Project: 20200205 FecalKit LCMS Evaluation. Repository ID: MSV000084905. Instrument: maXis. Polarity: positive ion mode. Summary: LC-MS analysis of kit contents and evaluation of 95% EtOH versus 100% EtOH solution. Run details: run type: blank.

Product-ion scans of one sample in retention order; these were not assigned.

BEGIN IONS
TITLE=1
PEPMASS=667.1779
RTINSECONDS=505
115.0615 12
149.0229 49
190.9795 16
222.0756 24
225.0168 15
284.9966 16
299.0504 24
321.1509 15
341.0081 55
342.0074 24
342.9904 11
344.0029 13
355.0645 31
356.0670 17
357.0758 13
359.0209 52
378.2293 11
429.0834 100
430.0811 43
519.2640 14
664.4748 11
665.2905 12
END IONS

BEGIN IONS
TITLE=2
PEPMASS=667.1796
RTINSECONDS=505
149.0215 31
190.9870 12
207.0175 17
209.0570 12
211.0950 14
221.0693 13
225.0294 25
239.0747 15
278.9614 15
284.7988 13
284.9924 12
299.0434 13
324.9687 11
326.9745 16
341.0089 37
355.0592 43
359.0241 34
361.0188 14
429.0811 100
430.0806 40
431.0832 41
665.2702 15
END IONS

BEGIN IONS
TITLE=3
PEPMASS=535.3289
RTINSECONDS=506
90.9450 5
123.0903 6
126.1112 6
141.0322 5
155.0442 6
198.8462 5
206.8781 7
282.2704 12
285.9695 6
311.2106 5
327.7945 6
328.1129 5
359.1635 5
394.2084 9
407.2363 6
473.3448 6
479.2941 5
497.1033 7
512.1094 6
516.1510 5
533.3718 12
535.3265 100
END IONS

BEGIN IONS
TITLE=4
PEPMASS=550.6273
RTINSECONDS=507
109.0732 4
162.8811 6
178.0704 4
180.0855 4
191.0023 4
217.0758 4
224.0752 4
239.0679 8
242.1919 5
266.8350 6
267.1076 4
270.1123 4
273.0431 4
277.1218 4
298.3323 26
299.3325 5
302.8098 6
319.1910 4
322.1208 4
333.3000 4
363.2428 5
550.6269 100
END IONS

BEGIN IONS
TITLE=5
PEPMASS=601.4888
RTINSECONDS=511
124.9088 8
163.0664 8
164.9646 25
176.0960 10
178.9812 39
180.9616 21
193.9587 10
194.9786 48
197.0551 8
198.9846 10
212.9909 9
228.9861 19
265.1002 10
266.1024 8
267.0773 10
301.1551 8
320.8471 8
371.1461 11
445.3611 8
552.2662 8
599.3336 10
601.4852 100
END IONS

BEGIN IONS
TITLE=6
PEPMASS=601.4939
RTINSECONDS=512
164.9673 73
165.9214 18
165.9619 31
168.0878 21
171.0836 18
178.9810 100
194.9741 42
195.0816 39
196.9940 37
210.9634 22
220.8626 16
228.9827 26
232.9794 17
255.1201 23
265.0217 18
290.2190 22
309.1616 16
412.2365 17
562.2714 18
599.2606 22
599.3475 27
599.4562 24
END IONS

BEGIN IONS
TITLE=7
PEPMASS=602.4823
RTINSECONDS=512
143.9874 15
164.9634 45
166.9610 25
178.9786 100
188.8899 17
192.9616 15
194.9763 50
214.9675 17
214.9924 17
237.0934 20
242.9194 15
249.0622 18
281.0930 29
284.7986 23
289.0650 15
337.1441 16
343.1637 15
418.2593 15
475.7260 19
585.4814 20
600.4549 21
602.4899 62
END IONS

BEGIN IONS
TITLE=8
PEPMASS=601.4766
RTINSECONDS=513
164.9625 50
178.9798 100
180.0527 27
187.0931 12
195.9738 17
196.9933 19
198.0004 16
210.9674 16
217.0628 11
246.9977 14
249.0655 26
254.0948 13
267.0743 19
309.1512 14
313.0660 14
369.1590 11
377.2139 15
384.7263 14
587.4949 14
598.3242 13
598.6142 15
599.3386 12
END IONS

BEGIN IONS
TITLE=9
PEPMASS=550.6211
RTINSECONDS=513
80.9170 3
103.0109 3
216.9129 6
220.8352 4
253.1211 3
258.8036 4
284.8036 3
284.8310 3
298.0239 4
299.3413 3
315.1901 3
337.1537 5
371.0777 3
446.8347 3
456.0207 4
457.2326 3
509.9785 3
517.4986 3
547.3588 3
548.1608 3
548.6116 3
550.6234 100
END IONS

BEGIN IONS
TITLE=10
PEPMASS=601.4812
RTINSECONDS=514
137.0303 16
163.0504 13
164.9626 38
178.9821 48
191.0137 10
194.9775 31
195.9828 21
196.9658 20
196.9917 13
217.0732 9
241.0303 9
250.0589 9
251.1467 10
267.0792 12
281.0951 9
281.1236 10
351.1764 12
467.2270 14
545.5140 10
555.8475 10
599.3200 13
601.4864 100
END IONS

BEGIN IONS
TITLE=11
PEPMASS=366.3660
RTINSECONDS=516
80.9142 20
134.9914 7
157.0392 7
197.0570 8
200.8451 8
209.0633 10
223.0817 10
227.0853 8
242.8292 8
249.1696 7
250.0246 8
261.0879 10
273.0283 8
284.2786 40
285.2786 11
287.1127 8
307.1379 10
307.1742 11
329.0952 8
349.3441 9
364.1630 9
366.3640 100
END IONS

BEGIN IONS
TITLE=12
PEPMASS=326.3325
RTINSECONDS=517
90.9457 3
101.0274 3
117.9314 3
123.0893 3
137.0282 2
138.8821 3
139.0869 2
173.0771 2
181.0615 2
183.0436 2
191.0022 3
192.8513 2
204.9833 3
215.8720 2
235.1142 3
254.1214 2
267.0960 3
269.1078 3
291.1132 2
326.3337 100
END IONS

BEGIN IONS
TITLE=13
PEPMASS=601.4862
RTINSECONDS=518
164.9674 19
178.9814 68
179.9848 10
180.9753 12
184.8709 7
191.0482 7
194.9784 27
196.9877 10
197.9913 7
215.0471 7
215.9749 7
228.9853 10
233.1723 11
282.1854 6
316.1319 6
345.1364 7
351.2029 6
417.2845 8
541.0134 6
553.3514 6
599.4624 6
601.4825 100
END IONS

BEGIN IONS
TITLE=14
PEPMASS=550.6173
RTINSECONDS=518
82.9143 23
107.9419 38
113.0342 32
123.0143 26
126.0333 26
181.1021 28
184.8698 26
192.9918 23
206.1518 32
221.0981 30
223.0701 28
225.0331 24
231.0599 37
237.0937 41
266.1043 26
275.0721 23
283.1140 29
298.3337 100
299.1307 30
363.1297 27
419.1820 26
547.4749 26
END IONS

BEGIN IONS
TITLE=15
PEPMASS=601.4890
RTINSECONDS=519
123.0137 8
124.0181 8
162.9466 6
164.9660 15
165.9642 9
178.9809 49
180.9610 30
185.8692 6
194.9787 24
196.9901 13
231.0843 6
262.8506 6
281.0919 10
298.9656 6
300.9534 7
347.1246 6
360.9320 7
505.2529 6
557.9451 6
568.3275 7
599.4307 6
601.4845 100
END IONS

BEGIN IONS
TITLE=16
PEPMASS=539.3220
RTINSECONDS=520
137.0753 16
139.0871 13
161.1111 13
184.8703 14
228.0498 14
239.0719 13
265.0957 15
284.9944 18
341.1410 13
349.1586 13
353.7910 14
362.7629 13
497.2804 38
498.2743 14
500.2672 16
536.6160 49
537.2628 24
537.3080 13
537.3583 24
537.5719 18
537.6129 20
539.3223 100
END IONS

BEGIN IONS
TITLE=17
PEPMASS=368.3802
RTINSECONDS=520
95.0598 4
97.0329 4
107.9379 4
121.0745 6
123.0164 4
124.9947 4
138.0370 4
179.0802 4
181.0663 6
186.1963 4
195.0867 7
197.0589 5
200.1799 8
201.1875 5
207.1206 4
213.1305 4
284.8019 4
295.1394 4
309.1623 4
331.3259 4
366.2172 8
368.3795 100
END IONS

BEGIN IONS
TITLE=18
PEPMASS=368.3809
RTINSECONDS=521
80.9155 7
83.0183 3
95.0580 3
97.0718 3
137.0347 4
140.8794 3
162.8818 5
181.0646 3
183.0430 5
191.0478 3
195.0883 3
200.1882 7
237.0981 4
253.0907 4
309.1274 4
316.1760 3
335.2661 3
342.0417 3
350.3360 3
366.1411 4
366.3652 6
368.3803 100
END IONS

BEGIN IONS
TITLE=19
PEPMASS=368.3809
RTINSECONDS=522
80.9137 12
119.0572 7
124.0254 7
124.9984 4
128.0839 4
138.0375 8
151.0078 4
164.0633 5
165.0675 6
169.0294 6
181.0665 7
194.0641 7
197.0667 4
237.0933 9
255.1017 7
284.2816 7
284.9995 6
324.1714 5
366.1538 8
366.3366 5
366.3630 8
368.3800 100
END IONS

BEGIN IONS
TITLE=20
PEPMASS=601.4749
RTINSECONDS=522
83.0274 5
164.9630 19
165.9628 8
178.9816 20
179.9824 20
180.9577 17
180.9837 7
194.9755 15
196.9692 7
210.9739 10
212.9880 9
249.0643 7
263.0793 11
267.0761 7
281.0927 8
346.1738 6
405.9703 7
417.0987 6
598.2491 9
598.3235 6
599.3049 8
601.4832 100
END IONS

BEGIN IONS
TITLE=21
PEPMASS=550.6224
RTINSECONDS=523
107.9389 2
124.0606 2
125.0505 2
153.0723 2
183.0425 2
184.8611 2
207.0829 2
239.0323 2
253.0889 2
254.8027 2
257.1522 2
298.3345 11
299.3322 3
329.1548 2
392.2062 2
407.2637 2
491.3159 2
518.4780 2
547.2581 2
548.3591 2
549.1070 2
550.6290 100
END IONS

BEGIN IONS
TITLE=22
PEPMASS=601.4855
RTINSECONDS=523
123.0538 7
127.0506 7
145.0017 6
147.0992 12
164.9646 27
178.9820 54
179.9805 7
180.9575 6
181.0591 12
194.9771 13
195.9763 14
196.9937 10
210.9766 10
212.9812 7
227.1254 7
230.9793 6
268.0745 7
281.1003 10
315.1507 11
560.8893 6
599.3200 7
601.4818 100
END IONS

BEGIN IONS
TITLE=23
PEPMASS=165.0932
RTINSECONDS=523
120.0553 13
124.0607 100
125.0618 12
148.0644 41
165.0901 68
END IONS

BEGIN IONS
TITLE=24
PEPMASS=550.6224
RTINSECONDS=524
180.0893 3
183.0489 2
198.0549 2
200.0122 3
205.0400 2
215.0086 2
217.0034 2
243.0693 2
283.0681 2
295.1046 3
296.3163 4
298.3330 10
309.0869 2
347.0538 2
347.2057 2
365.1301 2
380.2597 3
403.1902 2
413.8849 2
426.7563 3
493.2307 2
550.6261 100
END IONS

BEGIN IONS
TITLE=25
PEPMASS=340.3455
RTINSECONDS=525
83.0536 7
85.0698 5
97.0725 10
107.0593 5
111.0904 6
114.0651 5
121.0741 6
123.0940 4
125.1052 5
128.0816 4
135.0909 5
142.0951 4
163.1261 7
184.1511 6
198.1625 4
226.1992 6
240.2153 10
303.2939 9
321.3056 22
322.3053 11
338.3318 100
340.3453 35
END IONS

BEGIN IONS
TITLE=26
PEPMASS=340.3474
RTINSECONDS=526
83.0536 13
85.0696 4
93.0405 3
95.0560 4
97.0353 3
97.0711 4
109.0739 7
111.0523 3
111.0887 7
114.0665 4
121.0755 9
128.0852 3
139.0891 4
142.0975 4
149.1079 4
184.1486 5
226.2076 3
303.2928 9
321.3032 24
322.3076 8
338.3315 100
340.3473 47
END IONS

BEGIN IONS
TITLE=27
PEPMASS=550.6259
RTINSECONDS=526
122.0038 2
162.8876 3
163.0504 4
211.0769 3
215.0089 2
249.0997 2
294.1033 3
295.2833 3
296.3170 3
298.3318 11
299.3379 3
321.1139 2
325.1526 3
344.1243 2
388.8300 2
407.1966 3
419.3019 2
431.1790 3
479.2651 2
547.4280 2
548.3060 2
550.6250 100
END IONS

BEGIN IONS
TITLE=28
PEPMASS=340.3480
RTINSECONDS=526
80.9149 4
81.0388 4
83.0537 9
95.0555 5
97.0370 4
97.0715 7
98.0768 3
109.0751 4
111.0899 7
125.0693 4
125.1098 3
128.0827 5
135.0921 3
139.0872 4
142.0993 3
212.1832 4
303.2925 7
304.2998 3
321.3033 21
322.3098 7
338.3313 76
340.3474 100
END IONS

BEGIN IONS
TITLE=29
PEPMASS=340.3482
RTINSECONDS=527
83.0541 3
95.0576 4
97.0715 5
109.0745 3
111.0528 2
111.0922 3
116.0838 2
121.0750 3
125.1075 1
128.0799 3
135.0923 4
149.1100 2
184.1457 1
195.1546 1
226.2030 2
296.2872 2
303.2930 6
304.3030 2
321.3046 10
322.3085 6
338.3335 47
340.3476 100
END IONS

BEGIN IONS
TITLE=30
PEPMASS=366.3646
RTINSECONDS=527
79.9908 8
80.9154 12
107.0573 7
123.0156 11
123.0854 10
124.9949 8
125.1104 9
149.1077 7
164.0579 8
181.0607 7
193.1838 7
196.8452 11
198.1598 7
211.1148 7
223.0926 7
237.0962 9
265.1373 7
271.9436 8
292.2101 7
331.3247 8
349.3414 18
366.3692 100
END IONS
